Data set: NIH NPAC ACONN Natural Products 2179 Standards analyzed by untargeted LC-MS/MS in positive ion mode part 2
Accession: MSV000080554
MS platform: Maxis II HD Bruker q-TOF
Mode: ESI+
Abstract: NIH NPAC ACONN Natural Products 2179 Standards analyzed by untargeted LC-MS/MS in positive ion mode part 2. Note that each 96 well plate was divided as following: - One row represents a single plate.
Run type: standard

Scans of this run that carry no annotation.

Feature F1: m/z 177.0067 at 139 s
- 77.9873:6
- 86.0033:46
- 86.9978:18
- 87.9937:6
- 95.0089:100
- 96.0063:45
- 97.0042:14
- 104.0143:59
- 105.0140:15
- 107.0005:6
- 108.9937:16
- 116.0058:22
- 117.0040:20
- 117.9998:9
- 125.0113:12
- 126.0064:6
- 127.0051:7
- 146.0080:7

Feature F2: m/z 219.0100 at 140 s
- 97.0080:8
- 99.0025:9
- 140.9957:9
- 143.9236:5
- 143.9819:30
- 145.9817:4
- 158.9528:11
- 159.0077:100
- 164.0160:4
- 219.0107:6

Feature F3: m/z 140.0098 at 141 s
- 77.9880:14
- 78.9957:30
- 80.9825:15
- 80.9927:16
- 88.0004:19
- 88.9908:27
- 90.9887:26
- 97.0085:79
- 99.0040:100
- 101.9957:9
- 106.9452:11
- 106.9885:12
- 108.9859:9
- 115.0173:18
- 117.0094:10
- 118.9935:15
- 124.9654:86
- 125.9746:19

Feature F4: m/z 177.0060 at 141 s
- 86.0031:26
- 86.9988:12
- 87.9967:7
- 95.0091:100
- 96.0067:31
- 97.0027:13
- 104.0147:42
- 105.0137:9
- 108.9946:7
- 116.0054:15
- 117.0033:14
- 117.9994:15
- 146.0073:7
- 147.0059:6

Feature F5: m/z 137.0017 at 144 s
- 69.9780:4
- 74.0121:5
- 76.9965:5
- 77.9872:25
- 86.0044:23
- 86.9929:100
- 87.9321:6
- 95.0091:78
- 95.9985:63
- 97.0022:13
- 100.9838:8
- 104.0150:57
- 108.0103:5
- 116.0060:12
- 125.0122:7

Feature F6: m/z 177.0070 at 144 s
- 77.9870:5
- 86.0034:31
- 86.9943:13
- 87.9950:10
- 95.0094:100
- 96.0069:37
- 97.0037:14
- 104.0148:43
- 105.0132:11
- 107.0000:4
- 108.9949:11
- 116.0059:11
- 117.0036:10
- 118.0018:6
- 125.0110:16
- 126.0085:5
- 146.0087:11
- 147.0042:9

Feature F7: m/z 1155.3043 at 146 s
- 147.0453:24
- 148.0483:5
- 383.1111:18
- 409.0910:5
- 427.1026:50
- 428.1061:9
- 589.1556:100
- 590.1605:25
- 591.1622:5

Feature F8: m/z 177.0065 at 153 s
- 76.9971:7
- 77.9854:7
- 86.0026:39
- 86.9952:16
- 87.9917:8
- 89.0381:9
- 95.0089:100
- 96.0051:30
- 97.0041:16
- 104.0136:38
- 105.0121:17
- 108.9965:8
- 116.0065:29
- 117.0032:24
- 117.9995:7
- 125.0115:16
- 126.0075:8
- 147.0059:10

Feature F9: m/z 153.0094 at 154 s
- 74.9294:10
- 78.9972:45
- 88.9915:20
- 93.9853:7
- 97.0078:100
- 101.0137:22
- 102.0147:7
- 104.9631:8
- 108.9932:14
- 109.0126:15
- 110.0165:7
- 120.9888:6
- 122.9709:18
- 123.0077:24
- 125.9919:9
- 132.0136:16
- 140.9799:23
- 141.0154:36

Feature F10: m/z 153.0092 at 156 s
- 78.9965:47
- 79.0165:11
- 87.9010:7
- 94.9746:7
- 97.0065:100
- 101.0150:27
- 104.9933:8
- 108.9548:5
- 109.0149:15
- 109.1486:9
- 115.0166:5
- 118.0150:14
- 122.9688:9
- 123.0093:34
- 138.9989:6
- 139.9990:5
- 140.9762:21
- 141.0146:22

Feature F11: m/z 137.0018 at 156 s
- 71.0075:5
- 76.9984:6
- 77.9867:20
- 86.0031:24
- 86.9932:62
- 87.9899:5
- 95.0092:100
- 95.9984:56
- 97.0054:4
- 104.0148:16
- 116.0031:7
- 125.0125:7

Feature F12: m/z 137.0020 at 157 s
- 76.9979:4
- 77.9866:27
- 79.0210:8
- 86.0040:26
- 86.9924:62
- 87.9232:5
- 95.0090:100
- 95.9988:77
- 97.0052:10
- 102.9545:4
- 104.0139:52
- 105.9237:5
- 107.0013:6
- 116.0056:14
- 116.9964:6
- 125.0111:6

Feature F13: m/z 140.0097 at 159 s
- 78.9966:26
- 79.0151:9
- 80.9919:16
- 90.9801:23
- 97.0075:100
- 99.0012:74
- 101.9946:20
- 104.9852:10
- 106.9895:9
- 110.0100:11
- 110.9872:8
- 113.0209:10
- 117.0088:25
- 119.0143:11
- 124.9656:55
- 125.9697:32
- 126.9782:8
- 128.0102:17

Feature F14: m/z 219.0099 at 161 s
- 99.0032:9
- 108.9925:7
- 122.9755:7
- 126.1611:4
- 132.9506:5
- 140.9953:19
- 141.9822:5
- 143.9296:13
- 143.9833:50
- 144.9714:8
- 153.9262:5
- 158.9535:16
- 159.0058:100
- 161.0046:12
- 161.9931:7
- 200.9966:9

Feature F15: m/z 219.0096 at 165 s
- 81.9590:4
- 101.9251:5
- 118.9920:4
- 120.9888:4
- 122.9869:6
- 135.0163:4
- 140.9973:15
- 143.9325:8
- 143.9835:47
- 144.0385:6
- 144.9674:5
- 145.9848:6
- 158.9537:21
- 159.0064:100
- 201.0035:14

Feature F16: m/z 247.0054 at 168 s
- 90.9017:14
- 98.9986:6
- 125.0006:22
- 125.9745:10
- 140.9965:26
- 142.9908:10
- 143.0111:33
- 143.9828:35
- 153.8958:26
- 159.0068:100
- 168.9173:32
- 168.9919:39
- 171.9046:43
- 171.9806:4
- 186.9292:65
- 187.0015:62
- 189.9177:16
- 204.9421:7

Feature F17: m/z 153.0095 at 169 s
- 78.9970:17
- 79.0207:4
- 81.0004:4
- 88.9922:6
- 90.9766:9
- 97.0075:100
- 101.0121:5
- 104.9565:6
- 104.9952:5
- 108.9907:10
- 118.0183:5
- 122.9654:7
- 123.0063:8
- 132.0134:7
- 138.9999:10
- 140.9808:23
- 141.0163:17
- 141.9857:11

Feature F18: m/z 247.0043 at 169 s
- 90.9036:15
- 108.9141:7
- 109.9779:10
- 125.0011:20
- 126.9256:5
- 140.9974:13
- 143.0117:54
- 143.9834:32
- 153.8942:31
- 159.0068:100
- 168.9180:32
- 168.9908:35
- 171.9046:28
- 171.9786:5
- 186.9275:65
- 187.0005:63
- 189.9137:16
- 204.9377:5

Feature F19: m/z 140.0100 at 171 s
- 78.9622:10
- 78.9963:41
- 80.9931:21
- 88.9923:26
- 95.0059:9
- 97.0076:55
- 98.0016:10
- 99.0034:100
- 100.9809:11
- 101.9907:17
- 109.0155:9
- 119.0160:21
- 122.0235:8
- 124.9663:33
- 125.9735:8
- 127.9716:7
- 131.9959:8
- 137.9483:10

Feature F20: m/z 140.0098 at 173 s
- 75.9490:7
- 78.9938:19
- 79.0234:7
- 80.9916:32
- 88.9899:15
- 90.9844:7
- 91.9218:11
- 97.0070:100
- 98.0032:10
- 99.0035:58
- 106.9920:12
- 110.0083:19
- 117.0015:7
- 117.9820:10
- 118.0153:13
- 124.9628:22
- 124.9884:9
- 125.9737:11

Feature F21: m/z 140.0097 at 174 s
- 78.9968:39
- 80.9923:14
- 88.9957:25
- 93.9790:11
- 97.0066:57
- 97.9932:15
- 99.0048:100
- 105.9669:9
- 106.9895:10
- 108.9975:12
- 109.9597:10
- 116.9699:14
- 116.9996:9
- 122.9865:9
- 123.9735:9
- 124.9618:15
- 125.0013:8
- 126.9812:9

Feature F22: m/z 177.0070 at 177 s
- 76.9969:10
- 77.9883:5
- 86.0036:30
- 86.9933:15
- 87.9981:10
- 91.0558:5
- 95.0091:100
- 96.0056:35
- 97.0040:17
- 104.0136:63
- 105.0119:11
- 106.0134:6
- 116.0065:29
- 117.0028:12
- 118.0003:18
- 125.0110:20
- 126.0075:7
- 147.0067:9

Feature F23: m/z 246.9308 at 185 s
- 90.9028:26
- 99.0060:10
- 108.9126:11
- 125.0018:8
- 125.9709:10
- 126.9260:12
- 140.9958:30
- 143.0125:41
- 143.9831:35
- 153.8939:67
- 159.0073:100
- 168.9185:52
- 168.9926:24
- 171.9046:89
- 186.9279:85
- 187.0030:64
- 189.9107:27
- 204.9361:9

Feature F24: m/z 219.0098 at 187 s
- 80.9935:7
- 98.9955:17
- 117.0132:7
- 120.0494:9
- 122.9858:11
- 138.9909:6
- 140.9955:19
- 143.9335:7
- 143.9829:47
- 144.9730:6
- 145.9806:28
- 146.9890:7
- 150.9490:6
- 158.9539:20
- 159.0075:100
- 159.1626:9
- 161.0050:14
- 219.0093:12

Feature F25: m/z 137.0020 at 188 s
- 77.9866:44
- 78.9911:7
- 79.0254:4
- 86.0031:30
- 86.9921:80
- 87.9282:7
- 87.9967:10
- 94.9655:5
- 95.0099:100
- 95.9986:79
- 97.0029:7
- 104.0136:30
- 105.0161:7
- 108.0196:5
- 116.0067:15
- 125.0106:5

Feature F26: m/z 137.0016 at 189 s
- 71.0062:5
- 77.0002:11
- 77.9875:45
- 86.0027:19
- 86.9927:67
- 87.9984:4
- 95.0089:100
- 95.9987:65
- 97.0046:12
- 104.0141:47
- 116.0085:7
- 125.0084:4

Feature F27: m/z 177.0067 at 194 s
- 76.9984:6
- 86.0034:20
- 86.9938:17
- 87.9984:7
- 95.0088:100
- 96.0058:33
- 97.0034:12
- 104.0142:41
- 105.0137:13
- 108.9980:4
- 116.0055:27
- 117.0033:23
- 118.0011:9
- 125.0117:6
- 126.0086:8
- 147.0062:5

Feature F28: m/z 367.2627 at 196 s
- 105.0693:47
- 109.0647:28
- 119.0871:57
- 145.0993:28
- 156.0963:44
- 159.1203:50
- 171.1154:40
- 173.1312:35
- 188.9670:36
- 195.1205:43
- 211.1496:44
- 239.1452:35
- 239.1805:41
- 267.1682:32
- 293.1952:41
- 295.2074:100
- 297.2205:59
- 349.2536:59

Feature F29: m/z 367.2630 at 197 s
- 83.0506:24
- 93.0731:34
- 95.0912:23
- 107.0864:27
- 113.9679:31
- 119.0871:41
- 121.0977:23
- 134.1028:28
- 135.0794:59
- 155.0873:27
- 158.1080:28
- 189.1621:30
- 195.1174:25
- 281.1856:33
- 293.1973:32
- 295.2077:100
- 296.2064:25
- 349.2497:51

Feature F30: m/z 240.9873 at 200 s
- 84.9584:100
- 85.9639:6
- 87.9299:7
- 102.9733:26
- 114.9450:8
- 133.0843:7
- 138.9941:11
- 145.0747:6
- 147.9497:6
- 152.9896:10
- 162.9743:31
- 165.9498:7
- 180.0157:6
- 180.9870:56
- 184.9894:9
- 198.9971:21
- 200.0119:8
- 212.1149:7

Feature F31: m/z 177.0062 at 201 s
- 76.9981:6
- 86.0031:32
- 86.9929:20
- 88.0003:5
- 91.0544:9
- 95.0089:100
- 96.0060:30
- 97.0033:5
- 104.0144:45
- 105.0137:14
- 106.0098:6
- 108.9942:5
- 116.0062:24
- 117.0034:8
- 118.0012:15
- 125.0095:7
- 126.0096:6
- 147.0050:10

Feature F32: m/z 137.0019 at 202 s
- 76.9966:9
- 77.9883:18
- 86.0037:24
- 86.9927:56
- 95.0093:100
- 96.0000:41
- 97.0039:4
- 99.0039:9
- 104.0146:31
- 105.0080:4
- 116.0061:14

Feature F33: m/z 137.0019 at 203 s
- 74.0111:5
- 77.9865:41
- 86.0031:42
- 86.0871:5
- 86.9235:5
- 86.9933:84
- 87.9298:13
- 95.0090:100
- 95.9989:85
- 97.0041:8
- 104.0146:73
- 105.0160:5
- 108.0117:6
- 116.0043:11
- 118.9472:5
- 120.0048:4
- 120.9771:4
- 125.0108:5

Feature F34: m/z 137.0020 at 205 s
- 77.9859:35
- 86.0045:19
- 86.9920:97
- 87.0386:5
- 87.9303:6
- 95.0080:100
- 95.9992:83
- 96.9985:8
- 99.0077:10
- 102.9539:13
- 104.0150:59
- 107.0009:5
- 116.0071:10

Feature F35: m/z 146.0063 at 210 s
- 72.9360:55
- 72.9922:29
- 77.9837:37
- 80.0114:20
- 86.0072:55
- 86.9909:100
- 87.9986:56
- 90.9482:62
- 95.0072:90
- 95.0252:30
- 96.0030:39
- 100.9849:44
- 104.0147:84
- 116.0067:49
- 116.9016:22
- 118.0070:21
- 118.9038:25
- 125.0109:37

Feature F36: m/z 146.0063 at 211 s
- 69.9867:13
- 74.0127:8
- 74.9520:9
- 78.0263:11
- 86.0001:22
- 86.9857:8
- 95.0109:100
- 95.9995:23
- 96.9988:8
- 104.0125:10
- 107.9238:8
- 109.9881:8
- 115.9754:8
- 116.9081:12
- 116.9800:8
- 118.9337:14
- 125.0125:27
- 134.9185:11

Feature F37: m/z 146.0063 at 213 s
- 70.9615:12
- 72.9382:41
- 74.9313:23
- 76.9997:16
- 77.9855:56
- 86.9925:43
- 90.9396:32
- 95.0077:100
- 96.0006:93
- 104.0140:33
- 116.0035:15
- 116.9798:16
- 118.0037:11
- 120.9554:14
- 124.9961:18
- 125.0082:18
- 126.9769:20
- 134.9190:29

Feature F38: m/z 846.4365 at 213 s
- 107.0860:8
- 119.0857:100
- 120.0905:8
- 129.0540:5
- 133.0660:4
- 135.0809:62
- 136.0853:7
- 147.0699:7
- 281.1403:20
- 363.1443:12
- 405.2558:9
- 407.2565:19
- 415.2119:52
- 416.2211:15
- 437.1928:8
- 465.2085:6

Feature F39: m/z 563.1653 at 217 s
- 154.9439:5
- 201.0458:4
- 293.0779:100
- 294.0843:9
- 311.0907:19
- 313.0658:7
- 343.2150:4
- 349.1773:5
- 358.1821:6
- 403.0201:4
- 428.7440:5
- 440.0910:5
- 486.1220:6

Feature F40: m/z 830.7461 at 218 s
- 177.0506:8
- 253.0852:100
- 254.0890:15
- 269.0567:7
- 271.0973:41
- 287.0638:19
- 293.0806:25
- 311.0798:11
- 327.0535:20
- 328.0607:7
- 345.0671:51
- 349.2520:10
- 363.0757:24
- 367.2545:8
- 423.2181:8
- 425.1160:14
- 426.1226:10
- 597.1465:22

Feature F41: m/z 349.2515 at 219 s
- 81.0692:35
- 143.0833:20
- 145.1065:19
- 149.0962:20
- 157.1031:75
- 158.1100:22
- 169.1004:21
- 171.1152:49
- 181.1000:19
- 197.1280:25
- 198.0993:25
- 199.1480:68
- 215.1399:18
- 253.0865:35
- 293.1944:45
- 307.2077:26
- 331.2415:22
- 349.2523:100

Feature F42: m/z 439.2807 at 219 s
- 91.0544:5
- 103.0545:8
- 105.0453:3
- 121.0649:10
- 131.0488:6
- 147.0438:17
- 149.0599:11
- 159.0444:46
- 160.0475:5
- 177.0547:17
- 178.0584:4
- 195.0669:4
- 219.0667:4
- 237.0755:24
- 361.1681:4
- 421.1873:9
- 422.1839:2
- 439.2836:100

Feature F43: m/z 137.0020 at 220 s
- 76.9984:19
- 77.9870:54
- 78.9927:9
- 80.0077:8
- 86.0014:37
- 86.9928:100
- 87.9275:14
- 87.9993:16
- 95.0095:63
- 95.9997:77
- 97.0023:32
- 99.0034:17
- 100.9843:9
- 104.0141:66
- 107.0004:14
- 116.0055:25
- 125.0114:13
- 134.9809:9

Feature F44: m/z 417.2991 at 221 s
- 105.0717:46
- 107.0866:52
- 121.1009:27
- 131.0852:39
- 133.1024:59
- 145.1010:63
- 155.0876:28
- 161.0979:24
- 171.1124:40
- 173.1288:33
- 197.1364:31
- 235.1513:35
- 239.1796:24
- 265.1940:26
- 281.1867:34
- 295.2048:71
- 349.2523:100
- 367.2670:39

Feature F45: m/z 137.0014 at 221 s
- 76.9965:6
- 77.9870:18
- 86.0034:20
- 86.9922:76
- 87.9971:10
- 95.0089:100
- 95.9994:59
- 97.0039:5
- 104.0147:44
- 105.0125:5

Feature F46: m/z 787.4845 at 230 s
- 405.2414:100
- 406.2419:24
- 407.2570:84
- 408.2598:9

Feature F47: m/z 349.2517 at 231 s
- 91.0569:23
- 93.0711:18
- 109.1021:28
- 115.0475:19
- 129.0670:23
- 131.0859:21
- 142.0723:21
- 145.1015:18
- 159.1162:22
- 179.0853:19
- 183.1248:33
- 193.1009:24
- 211.1485:22
- 213.1648:22
- 241.1590:40
- 241.1979:33
- 331.2408:18
- 349.2498:100

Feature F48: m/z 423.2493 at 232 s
- 103.0558:18
- 131.0436:14
- 149.0642:36
- 150.0639:9
- 159.0376:10
- 186.0991:11
- 233.1127:9
- 261.1137:17
- 299.1682:10
- 321.1316:12
- 333.0810:10
- 353.2148:9
- 365.2132:18
- 389.2436:24
- 390.2595:13
- 391.2276:100
- 405.2433:26
- 423.2543:56

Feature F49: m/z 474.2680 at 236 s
- 91.0527:27
- 103.0538:72
- 105.0677:100
- 109.0649:21
- 131.0501:64
- 133.0664:46
- 135.0823:28
- 147.0810:93
- 149.0607:27
- 151.0766:39
- 159.0463:23
- 161.0580:69
- 163.0766:30
- 175.0755:36
- 177.0561:21
- 191.0701:26
- 193.0874:43
- 253.1089:55

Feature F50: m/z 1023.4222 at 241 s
- 121.0661:6
- 149.0591:11
- 177.0548:7
- 217.0471:18
- 225.1102:34
- 235.0130:6
- 277.0683:37
- 295.0352:88
- 296.0364:8
- 297.0321:17
- 309.1687:7
- 361.1296:8
- 397.1049:14
- 563.2501:100
- 564.2535:22
- 599.2266:40
- 600.2305:10
- 601.2261:6

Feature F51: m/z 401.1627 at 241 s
- 79.0202:36
- 91.0539:12
- 103.0548:7
- 104.0596:10
- 105.0704:100
- 106.0749:8
- 133.0648:37
- 134.0685:6
- 151.0762:18
- 159.1196:6
- 161.0604:74
- 169.0990:6
- 179.0735:21
- 199.1104:9
- 234.1158:6
- 281.0704:7
- 323.1533:11
- 365.2481:6

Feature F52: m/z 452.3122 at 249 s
- 80.9646:9
- 107.0862:11
- 121.0972:11
- 133.1013:9
- 168.0650:10
- 174.1384:12
- 186.1343:7
- 202.0575:10
- 209.1367:7
- 243.1293:9
- 249.1075:7
- 257.1380:7
- 374.2262:13
- 383.1131:11
- 385.6823:13
- 391.7983:7
- 393.2124:8
- 452.3106:100

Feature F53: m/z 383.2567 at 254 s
- 79.0548:31
- 109.1020:75
- 119.0847:49
- 121.1015:41
- 131.0882:38
- 133.1014:43
- 143.0849:64
- 145.1017:79
- 147.1183:76
- 155.0840:34
- 157.0995:40
- 159.1185:39
- 161.1356:59
- 173.1358:40
- 201.1624:62
- 309.1870:37
- 347.2422:40
- 365.2448:100

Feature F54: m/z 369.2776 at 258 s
- 81.0680:25
- 107.0807:15
- 109.1006:79
- 119.0869:44
- 121.1015:19
- 145.1007:38
- 157.1050:17
- 159.1151:23
- 169.1052:21
- 171.1140:17
- 173.1315:17
- 183.1148:20
- 185.1344:30
- 241.1961:15
- 251.1819:18
- 255.1759:20
- 352.2882:18
- 369.2783:100

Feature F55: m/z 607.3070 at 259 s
- 151.0764:10
- 161.0571:5
- 179.0693:7
- 293.1331:4
- 403.1744:99
- 404.1811:21
- 421.1874:4
- 504.8210:4
- 505.2409:100
- 506.2474:34

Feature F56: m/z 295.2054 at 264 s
- 107.0852:28
- 119.0829:23
- 128.0633:33
- 131.0849:21
- 141.0686:21
- 142.0800:24
- 145.1029:23
- 156.0960:25
- 157.1026:48
- 159.1175:33
- 167.0842:21
- 187.1470:22
- 194.1105:24
- 197.1317:30
- 207.1171:33
- 225.1362:22
- 277.1871:25
- 295.2061:100

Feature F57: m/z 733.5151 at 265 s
- 109.1016:27
- 119.0832:32
- 133.1054:21
- 143.0881:20
- 147.0848:21
- 149.0950:20
- 163.0876:23
- 181.1069:39
- 195.1223:23
- 201.1624:21
- 253.1593:28
- 293.1931:29
- 351.2774:46
- 365.1393:91
- 365.2007:18
- 367.2634:100
- 368.2741:27
- 391.2627:39

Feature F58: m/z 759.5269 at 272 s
- 85.0644:39
- 131.0493:34
- 149.0600:44
- 159.0440:93
- 161.0614:26
- 176.0716:16
- 177.0556:64
- 361.1667:16
- 379.1778:18
- 391.2624:52
- 392.2670:11
- 438.2162:9
- 439.1969:46
- 563.2875:100
- 564.2897:25
- 581.2957:13
- 622.3359:7
- 623.3170:19

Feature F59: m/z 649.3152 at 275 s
- 85.0646:8
- 105.0703:13
- 133.0656:16
- 161.0610:19
- 225.1103:6
- 445.1862:23
- 446.1888:4
- 463.2017:6
- 547.2546:100
- 548.2571:28
- 549.2577:4

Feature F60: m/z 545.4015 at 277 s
- 105.0720:2
- 117.0779:2
- 119.0829:3
- 121.1035:3
- 124.1087:2
- 159.1191:3
- 163.1477:3
- 175.1517:2
- 201.0594:2
- 207.0181:2
- 243.2165:2
- 255.0590:2
- 429.8106:3
- 449.0924:2
- 487.3507:2
- 517.6021:2
- 528.4855:7
- 545.4052:100

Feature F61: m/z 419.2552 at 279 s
- 109.0998:8
- 131.0863:7
- 147.0801:5
- 147.1177:10
- 156.0912:6
- 157.0999:10
- 159.0793:9
- 159.1144:9
- 171.1404:10
- 199.1471:6
- 208.1220:7
- 277.1927:5
- 299.1013:6
- 373.2520:100
- 374.2534:33
- 391.2623:18
- 392.2494:9
- 419.2567:84

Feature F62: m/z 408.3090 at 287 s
- 94.0240:13
- 108.0408:9
- 142.0757:7
- 150.0891:15
- 164.1065:14
- 202.0896:6
- 215.1453:6
- 221.1763:25
- 223.0722:7
- 226.8821:9
- 240.2305:6
- 243.2088:8
- 248.1669:7
- 249.1633:10
- 250.1792:100
- 253.1936:8
- 266.1782:9
- 406.2879:11

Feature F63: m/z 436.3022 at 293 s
- 152.9493:8
- 159.1691:6
- 180.0613:5
- 207.1305:10
- 252.1584:100
- 253.1113:4
- 253.1598:6
- 278.1635:4
- 324.1737:11
- 436.2984:72

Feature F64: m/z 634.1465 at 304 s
- 185.0365:2
- 195.0590:2
- 285.9860:2
- 287.0054:1
- 289.9966:1
- 298.9929:1
- 302.2343:2
- 312.0657:2
- 346.2210:2
- 356.0818:1
- 362.2578:2
- 374.1251:1
- 376.0901:1
- 409.2834:1
- 432.1347:1
- 468.1898:1
- 535.6942:2
- 634.1530:100

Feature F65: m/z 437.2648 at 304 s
- 377.2091:100
- 378.2132:19
- 405.2385:5
- 437.2675:63

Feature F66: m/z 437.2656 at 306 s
- 83.0513:4
- 143.0466:5
- 240.2337:19
- 351.1559:4
- 366.1589:4
- 377.2087:100
- 378.1784:7
- 378.2152:16
- 437.2667:77

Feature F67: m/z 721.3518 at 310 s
- 109.1020:1
- 164.9297:1
- 233.9227:1
- 453.2221:1
- 519.5566:1
- 543.2145:1
- 587.2928:1
- 704.1373:1
- 721.3601:100

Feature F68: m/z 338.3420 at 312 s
- 95.0850:6
- 100.9568:12
- 109.0875:15
- 134.0982:23
- 135.0036:11
- 144.0784:10
- 149.1330:8
- 156.1335:8
- 167.0831:14
- 172.9604:9
- 177.1524:11
- 218.8691:7
- 256.2647:82
- 257.2726:21
- 263.0237:11
- 265.1304:11
- 322.3105:5
- 338.3469:100

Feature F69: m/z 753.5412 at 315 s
- 109.0666:23
- 109.1013:21
- 121.1010:20
- 133.1013:30
- 145.1028:26
- 157.1020:27
- 159.1181:43
- 199.1495:37
- 213.1643:29
- 265.1960:19
- 281.1925:18
- 283.2061:45
- 295.2054:70
- 349.2528:53
- 351.2683:100
- 352.2729:24
- 367.2654:72
- 368.2670:18

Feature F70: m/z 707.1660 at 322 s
- 91.0576:1
- 92.0665:1
- 169.0572:1
- 223.0673:1
- 225.0406:1
- 227.0442:1
- 245.0795:1
- 286.0117:1
- 300.0641:2
- 343.0218:1
- 355.0650:1
- 359.0857:1
- 371.1588:1
- 372.1830:1
- 532.8726:1
- 675.7175:1
- 705.5280:1
- 707.1714:100

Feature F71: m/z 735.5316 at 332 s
- 107.0836:22
- 119.0869:23
- 133.1038:34
- 145.0998:21
- 159.1170:25
- 181.0459:20
- 197.1343:19
- 199.1481:40
- 201.1637:21
- 207.0614:37
- 227.1437:30
- 253.0708:20
- 295.2048:35
- 349.2557:68
- 351.2675:100
- 352.2797:18
- 367.2632:99
- 368.2646:19

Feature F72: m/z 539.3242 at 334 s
- 90.9793:6
- 282.2751:14
- 283.2801:14
- 371.1680:13
- 441.1815:7
- 441.2206:5
- 497.1492:7
- 497.2135:4
- 497.2809:100
- 498.1971:5
- 498.2846:10
- 499.2781:27
- 500.2778:6
- 539.3286:74

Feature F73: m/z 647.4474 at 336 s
- 121.1036:1
- 190.9046:2
- 311.0774:1
- 311.1242:1
- 405.1639:1
- 405.1942:1
- 423.1993:3
- 494.1724:1
- 505.2577:1
- 517.3201:4
- 526.3353:1
- 535.3302:11
- 536.0515:1
- 536.3264:1
- 587.5466:1
- 588.5616:1
- 589.1974:1
- 647.4526:100

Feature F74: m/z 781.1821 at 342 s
- 73.0450:3
- 104.1054:2
- 109.0609:2
- 225.0434:5
- 227.0442:3
- 299.0750:1
- 301.0595:2
- 302.0644:2
- 356.0620:2
- 357.0699:3
- 358.0715:2
- 373.1086:2
- 431.0810:2
- 587.5546:3
- 699.4059:2
- 719.5552:1
- 779.4873:2
- 781.1936:100
